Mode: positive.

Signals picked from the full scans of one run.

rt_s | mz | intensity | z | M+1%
51 | 104.105 | 4.6e2 | - | -
51 | 120.066 | 6.7e1 | - | -
52 | 148.061 | 2.3e2 | - | -
52 | 102.055 | 4.7e1 | - | -
56 | 263.015 | 9.6e2 | - | -
56 | 247.043 | 3.0e2 | - | -
56 | 265.018 | 1.6e2 | - | -
56 | 383.080 | 1.4e2 | - | -
56 | 264.024 | 1.3e2 | - | -
56 | 427.099 | 6.4e1 | - | -
57 | 381.080 | 1.0e3 | - | -
57 | 148.064 | 4.9e1 | - | -
58 | 147.077 | 9.4e1 | - | -
58 | 482.026 | 2.9e1 | - | -
58 | 245.001 | 2.0e1 | - | -
59 | 513.970 | 7.3e2 | 1 | 19
59 | 184.022 | 3.4e1 | - | -
60 | 396.055 | 3.0e2 | - | -
60 | 476.011 | 3.0e2 | 1 | 19
60 | 497.994 | 1.6e2 | - | -
60 | 398.055 | 6.3e1 | - | -
60 | 460.030 | 5.6e1 | - | -
60 | 937.014 | 3.8e1 | - | -
60 | 954.985 | 3.3e1 | - | -
60 | 969.970 | 3.1e1 | - | -
61 | 968.986 | 8.2e1 | - | -
61 | 970.980 | 7.5e1 | - | -
61 | 972.978 | 4.4e1 | - | -
61 | 971.971 | 3.7e1 | - | -
61 | 913.063 | 3.5e1 | - | -
62 | 358.103 | 1.2e2 | - | -
62 | 130.087 | 6.7e1 | - | -
62 | 718.032 | 3.1e1 | - | -
65 | 277.037 | 5.4e1 | - | -
65 | 494.975 | 4.1e1 | - | -
65 | 297.082 | 2.1e1 | - | -
66 | 196.048 | 1.2e2 | - | -
66 | 231.978 | 4.7e1 | - | -
66 | 627.996 | 4.5e1 | - | -
66 | 630.006 | 3.3e1 | - | -
